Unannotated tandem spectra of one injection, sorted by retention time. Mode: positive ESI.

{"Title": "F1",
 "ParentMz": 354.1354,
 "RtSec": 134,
 "ions": [[128.0668, 11], [129.0701, 21], [139.0545, 12], [209.0303, 69], [210.0387, 999], [211.0397, 196], [212.0372, 33], [219.0856, 17], [221.1089, 523], [222.1127, 83], [227.0685, 10], [228.0484, 15], [239.0694, 12], [247.1257, 104], [248.1272, 30], [251.0633, 13], [253.0806, 709], [254.0836, 115], [255.0758, 36], [279.0952, 196], [280.0981, 52], [281.0900, 16]]}

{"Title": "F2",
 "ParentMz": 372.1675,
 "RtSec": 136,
 "ions": [[79.0534, 24], [133.0759, 32], [136.9959, 45], [148.0520, 495], [148.0876, 68], [149.0530, 70], [149.0912, 24], [165.0009, 23], [176.0828, 999], [177.0857, 99], [189.9641, 26], [209.0896, 32], [228.9737, 38], [229.9237, 38], [231.0847, 23], [237.1204, 63], [246.9295, 29], [247.9357, 76], [265.9397, 30], [267.9450, 25], [271.9264, 33], [285.9585, 22], [301.9545, 24], [311.9473, 29], [337.9704, 23], [352.1637, 37], [355.9484, 58], [370.1805, 52]]}

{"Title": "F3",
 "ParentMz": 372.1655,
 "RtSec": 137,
 "ions": [[132.0675, 14], [133.0787, 21], [135.0458, 16], [148.0527, 596], [148.0871, 55], [149.0572, 35], [149.0892, 13], [176.0828, 999], [177.0868, 97], [202.1063, 17], [209.0833, 14], [211.0831, 13], [219.1233, 13], [229.9260, 17], [237.1174, 16], [244.9298, 13], [245.9303, 17], [246.9270, 13], [247.9343, 24], [289.9527, 18], [297.9902, 14], [316.9427, 13], [331.9615, 19], [355.9461, 16]]}

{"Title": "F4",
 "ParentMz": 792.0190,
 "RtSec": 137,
 "ions": [[110.0724, 486], [155.0847, 100], [209.1072, 62], [213.0919, 63], [252.1336, 57], [263.1403, 999], [264.1399, 158], [283.1398, 98], [310.1424, 206], [311.1385, 111], [312.1454, 63], [322.1533, 55], [350.1453, 97], [352.1252, 63], [382.1806, 82], [400.2069, 77], [415.2116, 55], [443.2070, 122], [464.2175, 142], [465.2190, 68], [492.2190, 115], [527.7419, 105], [528.2438, 87], [577.2735, 129], [577.7723, 60], [615.7960, 52], [655.2823, 148], [705.3376, 70]]}

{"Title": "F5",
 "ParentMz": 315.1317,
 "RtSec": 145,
 "ions": [[103.0573, 141], [105.0702, 297], [107.0299, 73], [107.0499, 705], [115.0551, 176], [117.0730, 71], [121.0651, 115], [123.0445, 396], [133.0651, 999], [134.0697, 91], [135.0454, 69], [137.0609, 155], [145.0673, 565], [146.0677, 154], [149.0618, 709], [150.0640, 84], [155.0614, 106], [161.0631, 328], [162.0692, 95], [163.0744, 100], [165.0596, 83], [191.0838, 71], [215.0883, 75], [232.0972, 71], [261.0881, 75], [264.0819, 80], [279.1028, 189], [315.1301, 71]]}

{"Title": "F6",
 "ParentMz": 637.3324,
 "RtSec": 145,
 "ions": [[67.8811, 56], [84.0842, 66], [185.1639, 54], [278.1590, 65], [325.1616, 67], [339.2309, 94], [343.1641, 154], [344.1723, 999], [345.1734, 204], [355.1911, 71], [416.7776, 58], [468.2533, 72], [469.2596, 151], [512.2382, 79], [513.2408, 56], [518.0071, 62], [582.0049, 68], [601.9044, 55], [602.0219, 355]]}

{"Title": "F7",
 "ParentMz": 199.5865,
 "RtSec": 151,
 "ions": [[113.1076, 357], [128.9538, 187], [129.0704, 132], [139.0557, 451], [153.9568, 153], [159.0176, 165], [178.0647, 323], [179.0803, 142], [180.0809, 180], [183.0270, 999], [184.0295, 333], [187.0217, 331], [196.0764, 611]]}

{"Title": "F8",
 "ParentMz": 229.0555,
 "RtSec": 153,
 "ions": [[103.0554, 41], [115.0561, 47], [127.0542, 28], [128.0628, 357], [129.0706, 156], [131.0499, 99], [139.0550, 195], [140.0571, 17], [144.0588, 17], [145.0672, 23], [155.0594, 111], [156.0563, 25], [157.0661, 999], [158.0694, 131], [167.0500, 23], [168.0595, 102], [169.0617, 17], [171.0458, 26], [173.0612, 63], [183.0475, 14], [184.0534, 123], [185.0611, 260], [186.0632, 53], [187.0374, 15], [195.0540, 57], [200.0414, 14], [201.0535, 34], [215.0325, 18]]}

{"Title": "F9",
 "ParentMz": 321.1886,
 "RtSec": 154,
 "ions": [[93.0567, 70], [105.0653, 54], [108.0817, 864], [126.0891, 156], [134.0998, 101], [136.0767, 985], [150.0932, 999], [151.0996, 157], [168.1037, 537], [169.1095, 123], [178.0890, 276], [196.0950, 314], [197.0966, 109], [203.0655, 60], [229.0495, 58], [233.1659, 120], [261.1644, 75], [275.1765, 56], [276.3460, 54]]}

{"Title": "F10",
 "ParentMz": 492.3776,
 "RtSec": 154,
 "ions": [[100.0799, 17], [112.0744, 12], [128.0725, 156], [129.0771, 11], [156.1077, 12], [157.0964, 10], [161.1409, 21], [229.0519, 10], [255.2136, 16], [277.0970, 11], [281.2268, 20], [299.2371, 25], [300.2419, 10], [302.9782, 16], [317.2591, 10], [320.9849, 17], [339.0005, 17], [456.3498, 16], [474.3569, 999], [475.3602, 295], [476.3637, 54]]}

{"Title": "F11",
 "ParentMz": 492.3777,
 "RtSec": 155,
 "ions": [[128.0713, 180], [129.0759, 19], [140.1080, 14], [156.1015, 21], [161.1322, 21], [228.0445, 11], [255.2137, 11], [281.2255, 17], [299.2372, 25], [300.2482, 16], [317.2513, 10], [338.9984, 14], [474.3581, 999], [475.3623, 328], [476.3641, 57]]}

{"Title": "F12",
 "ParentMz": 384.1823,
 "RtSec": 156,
 "ions": [[132.1075, 11], [139.0500, 11], [155.1935, 12], [158.1195, 84], [202.1103, 12], [207.0519, 14], [210.0369, 179], [211.0408, 26], [220.1087, 13], [221.1094, 286], [222.1136, 60], [228.0427, 17], [247.1242, 95], [248.1320, 14], [253.0182, 12], [253.0797, 999], [254.0830, 135], [255.0706, 29], [255.0937, 17], [279.0963, 212], [280.0976, 33], [281.0948, 16], [313.2252, 15], [384.1768, 70]]}

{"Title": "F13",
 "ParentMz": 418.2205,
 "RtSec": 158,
 "ions": [[120.0858, 57], [235.1219, 120], [236.0875, 42], [249.1370, 78], [253.1294, 68], [266.0837, 53], [279.1170, 38], [294.1372, 999], [295.1387, 345], [339.8247, 35], [407.7388, 38], [418.2236, 47]]}

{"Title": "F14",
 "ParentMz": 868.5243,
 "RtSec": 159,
 "ions": [[114.0936, 154], [124.1140, 135], [129.0547, 688], [144.1390, 286], [147.0394, 138], [147.0637, 258], [147.1154, 140], [157.1030, 237], [159.1145, 131], [163.0626, 170], [183.0629, 131], [239.0883, 167], [253.1939, 814], [255.2129, 117], [271.2041, 230], [379.3043, 125], [396.3253, 169], [414.3338, 157], [525.9693, 126], [586.4920, 132], [622.0435, 266], [644.0098, 151], [704.4299, 138], [850.4927, 377], [851.4960, 325], [866.4869, 999]]}

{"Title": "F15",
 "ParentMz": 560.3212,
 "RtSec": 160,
 "ions": [[89.0619, 999], [133.0854, 756], [137.0627, 242], [140.9969, 234], [175.0964, 333], [177.1110, 587], [185.9846, 240], [221.1369, 532], [240.1649, 301], [261.1299, 272], [287.1571, 248], [303.0880, 368], [323.2402, 228], [348.1715, 248], [413.0882, 272], [435.2159, 248], [485.5749, 242], [523.2739, 307], [557.2999, 494], [557.8118, 687], [558.3000, 342]]}

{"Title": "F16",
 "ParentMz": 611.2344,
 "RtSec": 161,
 "ions": [[81.0363, 30], [120.0839, 25], [263.1217, 101], [291.1121, 206], [293.1188, 41], [315.1673, 23], [323.1356, 26], [407.1670, 26], [449.1685, 999], [450.1784, 298], [451.1719, 57], [576.1942, 25], [593.3344, 28]]}

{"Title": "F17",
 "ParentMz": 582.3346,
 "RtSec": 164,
 "ions": [[87.0461, 107], [133.0872, 589], [136.0748, 142], [166.1054, 115], [177.1135, 999], [178.1204, 136], [210.1195, 101], [221.1422, 170], [251.0889, 117], [283.1738, 180], [309.1966, 132], [310.2116, 105], [349.1895, 121], [393.2111, 129], [419.1465, 102], [435.2098, 107], [463.2391, 118], [475.9815, 160], [523.2735, 123], [558.0211, 533], [567.3073, 115], [569.3097, 124], [579.3088, 436], [579.4144, 137], [579.8177, 616], [580.3201, 211]]}

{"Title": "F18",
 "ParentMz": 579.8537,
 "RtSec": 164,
 "ions": [[89.0616, 162], [131.0712, 103], [133.0870, 999], [144.0845, 169], [166.0925, 196], [167.0973, 97], [177.1145, 789], [178.1169, 107], [218.1011, 156], [221.1402, 154], [239.1491, 103], [277.1023, 108], [283.1711, 162], [284.1826, 92], [332.1713, 81], [337.2130, 101], [339.2193, 102], [435.2238, 107], [463.2495, 110], [523.2846, 88], [569.3151, 97], [570.3140, 85]]}

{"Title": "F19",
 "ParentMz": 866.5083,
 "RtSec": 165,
 "ions": [[866.3098, 17], [866.4902, 999]]}

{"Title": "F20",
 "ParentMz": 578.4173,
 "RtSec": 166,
 "ions": [[120.0810, 69], [121.1012, 78], [124.1145, 107], [126.1276, 93], [133.0898, 48], [145.0532, 80], [145.0999, 156], [147.1164, 97], [159.1226, 69], [161.1349, 297], [173.1293, 88], [177.1157, 53], [185.1344, 49], [189.1691, 47], [221.1401, 64], [255.2127, 999], [256.2162, 204], [271.2029, 53], [273.2199, 91], [313.2082, 47], [356.1234, 45], [357.2307, 60], [416.3490, 83], [435.2652, 163], [517.1870, 47], [560.3923, 530], [561.3961, 297], [576.3918, 161]]}

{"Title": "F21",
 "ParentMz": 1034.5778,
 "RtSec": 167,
 "ions": [[115.0421, 246], [145.0521, 999], [163.0470, 270], [273.2209, 246], [398.3343, 354], [416.3483, 629], [435.2737, 275], [578.4261, 251], [807.8718, 230], [902.4912, 235]]}

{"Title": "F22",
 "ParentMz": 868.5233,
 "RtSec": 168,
 "ions": [[868.5054, 999]]}

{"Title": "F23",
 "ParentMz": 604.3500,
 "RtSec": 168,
 "ions": [[89.0614, 292], [133.0879, 999], [144.0769, 240], [166.0909, 178], [177.1126, 948], [188.1049, 319], [199.0973, 143], [221.1416, 302], [283.1756, 301], [331.1715, 168], [337.2127, 161], [339.2191, 287], [398.3427, 816], [463.2475, 135], [523.2803, 205], [525.2921, 144], [560.3908, 157], [567.2952, 140], [601.3290, 397], [601.8311, 624], [602.3367, 290], [602.8363, 212]]}

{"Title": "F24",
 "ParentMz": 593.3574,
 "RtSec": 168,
 "ions": [[89.0602, 134], [102.0673, 58], [131.0728, 79], [133.0875, 999], [135.1028, 80], [161.0119, 57], [177.1133, 821], [178.1173, 58], [221.1394, 169], [237.0318, 70], [239.1544, 90], [275.9891, 60], [283.1762, 86], [287.1450, 147], [305.1608, 154], [316.1173, 168], [318.1767, 57], [331.1722, 84], [331.2122, 75], [344.1801, 73], [398.3443, 384], [399.3398, 148], [437.2299, 71], [468.1652, 130], [479.2390, 83], [481.2626, 67], [523.2710, 62], [567.3079, 91]]}

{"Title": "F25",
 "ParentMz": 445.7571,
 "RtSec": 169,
 "ions": [[85.0293, 17], [98.0946, 73], [99.0998, 12], [127.0346, 15], [129.0553, 20], [161.1317, 17], [173.1313, 12], [177.0012, 13], [273.2221, 11], [313.0881, 11], [372.7140, 11], [380.3164, 16], [398.3422, 999], [399.3448, 308], [400.3512, 62], [428.3150, 58], [429.3197, 23], [430.3277, 39], [431.3312, 12]]}

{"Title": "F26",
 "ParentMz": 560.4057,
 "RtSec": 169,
 "ions": [[398.3463, 60], [558.3800, 999]]}

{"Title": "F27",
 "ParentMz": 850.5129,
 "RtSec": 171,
 "ions": [[850.4940, 999]]}

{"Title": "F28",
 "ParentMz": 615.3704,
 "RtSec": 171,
 "ions": [[87.0462, 42], [89.0596, 371], [113.0628, 47], [131.0717, 69], [133.0867, 999], [134.0916, 135], [144.0774, 70], [175.0957, 83], [177.1135, 687], [178.1139, 71], [188.1083, 79], [199.0925, 72], [221.1375, 291], [239.1448, 41], [283.1761, 129], [284.1782, 63], [287.1545, 58], [331.1678, 44], [349.1851, 47], [375.1999, 45], [391.1925, 48], [419.2329, 93], [481.2780, 68], [523.2621, 41], [525.2914, 52], [551.3005, 51], [569.3069, 45], [613.3372, 68]]}

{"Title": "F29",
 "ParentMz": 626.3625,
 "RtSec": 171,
 "ions": [[89.0611, 21], [133.0888, 87], [144.0801, 35], [166.0910, 20], [177.1127, 73], [178.1145, 16], [188.1040, 19], [221.1397, 19], [283.1773, 19], [331.9512, 16], [393.9703, 27], [394.9731, 16], [414.9755, 15], [416.9753, 20], [456.9886, 15], [476.9949, 28], [477.9874, 28], [478.9962, 38], [540.0089, 32], [541.0110, 111], [542.0131, 44], [559.0193, 31], [622.0308, 43], [623.0326, 999], [623.3405, 36], [623.8365, 38], [624.0364, 354], [624.3491, 25]]}

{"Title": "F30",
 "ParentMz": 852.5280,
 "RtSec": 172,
 "ions": [[850.4957, 999]]}

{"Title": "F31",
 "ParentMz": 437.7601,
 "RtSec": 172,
 "ions": [[98.0980, 235], [121.0682, 65], [133.0488, 78], [145.0268, 68], [150.1243, 68], [215.0547, 77], [258.1527, 74], [280.0640, 73], [308.6787, 64], [311.0568, 77], [327.1584, 65], [339.2243, 91], [366.3195, 91], [380.3370, 84], [398.2871, 81], [398.3389, 999], [399.3426, 174], [400.3466, 66]]}

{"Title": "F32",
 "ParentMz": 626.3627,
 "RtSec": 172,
 "ions": [[133.0874, 51], [177.1119, 21], [208.9663, 13], [291.9357, 25], [331.9547, 29], [393.9741, 24], [394.9732, 22], [413.9809, 15], [414.9731, 14], [415.9721, 29], [416.9660, 16], [455.9827, 14], [456.9887, 22], [468.2459, 15], [475.9919, 17], [476.9966, 22], [477.9922, 31], [478.9925, 45], [479.9972, 17], [540.0048, 45], [541.0132, 143], [542.0089, 60], [559.0203, 49], [560.0179, 19], [593.3322, 21], [622.0282, 33], [623.0313, 999], [624.0353, 378]]}

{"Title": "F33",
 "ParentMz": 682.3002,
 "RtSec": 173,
 "ions": [[145.0295, 14], [147.0455, 81], [175.0411, 41], [177.0557, 52], [179.0724, 115], [180.0727, 13], [207.0671, 291], [208.0706, 37], [221.0821, 999], [222.0863, 110], [223.0889, 19], [403.1392, 21], [623.2126, 46], [624.2189, 21]]}

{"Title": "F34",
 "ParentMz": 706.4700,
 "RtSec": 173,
 "ions": [[602.0126, 554], [644.0127, 999]]}

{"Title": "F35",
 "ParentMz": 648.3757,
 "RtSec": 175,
 "ions": [[89.0599, 198], [133.0875, 999], [144.0798, 470], [166.0918, 368], [177.1136, 889], [188.1070, 240], [221.1376, 216], [283.1774, 149], [645.3531, 696], [645.8579, 725], [646.3619, 413]]}

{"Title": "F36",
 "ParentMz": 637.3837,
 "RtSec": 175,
 "ions": [[87.0424, 56], [89.0601, 255], [102.0706, 45], [117.0907, 63], [131.0715, 70], [133.0867, 999], [134.0885, 86], [144.0767, 80], [175.0963, 58], [177.1140, 656], [178.1147, 89], [188.1067, 71], [221.1392, 107], [239.1498, 48], [243.1219, 50], [283.1769, 219], [284.1811, 42], [287.1479, 72], [309.1871, 48], [347.1644, 80], [391.1872, 48], [479.2434, 48], [481.2661, 92], [567.3052, 41], [569.3130, 64], [595.3384, 59], [602.0314, 114], [611.3213, 53]]}

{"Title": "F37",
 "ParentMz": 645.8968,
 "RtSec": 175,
 "ions": [[89.0589, 202], [117.0926, 89], [131.0732, 75], [133.0876, 999], [144.0780, 291], [166.0896, 163], [177.1133, 817], [178.1178, 124], [188.1038, 184], [210.1214, 130], [221.1402, 383], [232.1331, 114], [239.1525, 95], [243.1212, 67], [283.1764, 155], [287.1443, 113], [419.2257, 75], [481.2558, 69], [523.2725, 101], [567.2969, 103], [569.3062, 72], [613.3297, 68], [644.0142, 300]]}

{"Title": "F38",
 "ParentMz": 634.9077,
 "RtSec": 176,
 "ions": [[87.0453, 96], [89.0616, 248], [102.0687, 61], [133.0878, 999], [144.0767, 55], [147.0451, 96], [177.1115, 351], [221.1391, 267], [239.1093, 64], [239.1494, 131], [259.1095, 68], [261.1318, 57], [279.1143, 55], [283.1753, 162], [337.1987, 57], [375.2102, 83], [391.1934, 57], [413.1172, 65], [419.2092, 59], [481.2560, 57], [498.2215, 55], [525.2915, 56], [569.3171, 59], [613.3377, 63], [633.3635, 70]]}

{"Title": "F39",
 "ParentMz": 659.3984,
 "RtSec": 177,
 "ions": [[87.0452, 40], [89.0607, 320], [131.0735, 95], [133.0873, 999], [134.0911, 57], [144.0784, 80], [166.0910, 62], [175.0981, 75], [177.1141, 639], [178.1168, 42], [188.1059, 60], [221.1398, 252], [239.1499, 50], [265.1634, 49], [283.1765, 96], [287.1494, 46], [331.1736, 50], [347.1682, 45], [349.1921, 41], [375.1974, 45], [391.1996, 37], [419.2322, 55], [435.2182, 50], [437.2369, 37], [479.2408, 49], [611.3325, 46], [639.3608, 39], [657.3635, 66]]}

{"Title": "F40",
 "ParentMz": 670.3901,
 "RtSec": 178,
 "ions": [[89.0609, 196], [133.0873, 999], [144.0790, 788], [166.0914, 325], [177.1140, 922], [188.1049, 557], [210.1178, 171], [221.1387, 412], [283.1746, 236], [331.1722, 169], [479.2474, 169], [622.0222, 193], [667.3651, 895], [667.8742, 658], [668.3691, 490], [668.8701, 206]]}

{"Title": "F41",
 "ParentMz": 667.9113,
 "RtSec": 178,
 "ions": [[89.0607, 125], [131.0710, 71], [133.0872, 999], [134.0901, 151], [144.0786, 379], [166.0922, 239], [175.0963, 74], [177.1143, 779], [188.1060, 217], [199.0925, 87], [210.1183, 124], [221.1426, 254], [283.1759, 114], [331.1700, 63], [507.2812, 65], [523.2648, 61], [551.3013, 75], [569.3105, 63], [622.0255, 384], [657.3654, 87]]}

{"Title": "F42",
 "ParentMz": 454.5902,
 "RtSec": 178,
 "ions": [[89.0610, 234], [133.0861, 721], [138.0341, 193], [144.0756, 169], [147.0434, 164], [166.0948, 279], [177.1135, 519], [181.0418, 402], [196.0842, 350], [199.0939, 203], [204.0755, 157], [205.0177, 193], [207.0557, 913], [218.1016, 360], [221.1413, 218], [233.0702, 790], [240.1113, 155], [251.0830, 980], [262.1288, 167], [277.0970, 999], [278.1006, 183], [287.1571, 150], [303.1166, 260], [321.1185, 353], [365.1513, 393]]}

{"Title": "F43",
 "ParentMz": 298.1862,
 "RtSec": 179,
 "ions": [[96.0825, 129], [122.0955, 148], [124.0775, 571], [126.0938, 328], [136.0839, 145], [148.0788, 223], [152.0707, 402], [160.0778, 232], [166.0883, 999], [178.0906, 327], [180.1075, 187], [197.1076, 155], [198.1195, 240], [199.1255, 132], [211.1255, 263], [212.1319, 356], [213.1391, 750], [225.1417, 385], [226.1467, 288], [241.1711, 129], [257.1332, 135], [267.1417, 150], [270.1355, 252], [271.1457, 447], [272.1511, 280], [284.1461, 138], [285.1618, 807], [286.1647, 477]]}

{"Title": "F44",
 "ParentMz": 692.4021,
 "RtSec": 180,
 "ions": [[89.0622, 167], [133.0858, 875], [144.0790, 402], [166.0921, 579], [175.0975, 170], [177.1125, 999], [178.1205, 148], [188.1048, 537], [199.0945, 173], [210.1193, 178], [221.1391, 355], [254.1429, 119], [283.1737, 145], [520.0073, 155], [523.2769, 115], [540.0052, 177], [602.0254, 311], [622.0256, 162], [648.9854, 118], [689.3829, 767], [689.8787, 514], [690.3832, 312]]}

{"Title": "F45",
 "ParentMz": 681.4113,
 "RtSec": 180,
 "ions": [[89.0610, 192], [113.0605, 52], [117.0924, 48], [131.0708, 63], [133.0874, 999], [134.0895, 69], [144.0780, 83], [166.0927, 60], [177.1130, 698], [178.1178, 87], [188.1049, 113], [221.0834, 170], [221.1399, 272], [239.1501, 65], [243.1224, 73], [265.1634, 70], [283.1768, 107], [287.1476, 51], [309.1884, 58], [347.1656, 48], [391.2012, 60], [419.2305, 56], [437.2287, 47], [479.2505, 46], [481.2646, 54], [567.2960, 66], [622.0250, 56], [655.3568, 73]]}

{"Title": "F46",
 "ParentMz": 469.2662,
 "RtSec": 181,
 "ions": [[89.0600, 175], [133.0871, 590], [147.0371, 186], [177.1135, 511], [181.0416, 200], [189.0452, 167], [199.0969, 181], [207.0556, 620], [218.0986, 339], [221.1408, 191], [233.0711, 655], [240.1132, 299], [251.0813, 999], [277.0938, 679], [278.1047, 227], [283.1803, 199], [321.1227, 277], [365.1451, 224], [467.2503, 813]]}

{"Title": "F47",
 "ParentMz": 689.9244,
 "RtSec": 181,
 "ions": [[89.0601, 215], [131.0733, 77], [133.0860, 999], [134.0906, 103], [144.0788, 602], [166.0913, 397], [177.1136, 819], [178.1162, 85], [188.1040, 366], [210.1176, 100], [221.1392, 348], [232.1263, 112], [243.1218, 77], [265.1659, 135], [283.1780, 279], [287.1478, 84], [309.1922, 125], [375.1977, 83], [419.2260, 76], [540.0059, 88], [602.0211, 130]]}

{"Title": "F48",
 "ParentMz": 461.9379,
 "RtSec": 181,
 "ions": [[89.0601, 152], [131.0676, 86], [133.0873, 999], [134.0914, 131], [139.0497, 118], [166.0872, 97], [175.0977, 88], [177.1138, 512], [178.1178, 106], [179.1246, 81], [195.1234, 87], [199.0944, 150], [205.0177, 98], [221.1349, 176], [233.0720, 212], [240.1095, 96], [243.1234, 106], [251.0798, 290], [277.0906, 253], [283.1803, 84], [305.1489, 97], [321.1294, 75], [365.1502, 95], [375.1952, 86], [393.2078, 91], [437.2403, 101]]}

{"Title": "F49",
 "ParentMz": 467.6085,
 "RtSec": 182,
 "ions": [[89.0613, 166], [133.0863, 999], [144.0739, 212], [152.0647, 136], [163.0309, 216], [177.1137, 409], [181.0382, 188], [182.0577, 129], [189.0468, 142], [196.0889, 457], [207.0535, 538], [218.0975, 295], [221.1386, 301], [233.0717, 417], [240.1104, 319], [243.1169, 137], [251.0801, 891], [262.1281, 150], [277.0977, 630], [278.0975, 195], [295.1057, 152], [303.1139, 168], [321.1177, 144], [331.1683, 129], [365.1496, 249], [391.1685, 195], [409.1709, 148], [437.2368, 129]]}

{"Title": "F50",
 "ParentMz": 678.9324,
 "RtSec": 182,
 "ions": [[87.0453, 98], [89.0622, 151], [91.0466, 54], [120.0797, 68], [133.0867, 999], [137.0199, 56], [175.1016, 174], [177.1119, 366], [199.0971, 68], [207.0729, 64], [221.0833, 200], [221.1348, 164], [239.1509, 106], [283.1814, 89], [287.1494, 64], [303.0975, 57], [331.1736, 69], [375.1321, 65], [430.3227, 79], [507.2707, 71], [508.1742, 55], [569.3212, 116], [596.2334, 52], [611.3214, 90], [622.0338, 58], [657.3800, 60]]}

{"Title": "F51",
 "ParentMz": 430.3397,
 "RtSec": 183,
 "ions": [[81.0703, 34], [100.0758, 110], [116.0754, 51], [119.0839, 42], [121.0659, 47], [122.0694, 39], [128.0719, 999], [129.0749, 52], [133.1022, 30], [134.1108, 25], [135.0817, 34], [135.1189, 31], [140.1092, 59], [145.1002, 41], [149.1328, 27], [156.1051, 93], [159.1190, 29], [161.0998, 53], [161.1335, 225], [164.1122, 26], [165.0975, 29], [255.0730, 33], [255.2114, 161], [256.2097, 48], [273.2242, 253], [274.2242, 30], [307.2454, 26], [412.3172, 59]]}

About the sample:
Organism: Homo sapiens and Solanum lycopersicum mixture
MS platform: maXis
Sample: serum percent: 50; extract: 70/30 methanol/water, SPE Oasis HLB; material: mixture of human serum (NIST SRM 1950), human fecal extracts and tomato seedling extract
Title: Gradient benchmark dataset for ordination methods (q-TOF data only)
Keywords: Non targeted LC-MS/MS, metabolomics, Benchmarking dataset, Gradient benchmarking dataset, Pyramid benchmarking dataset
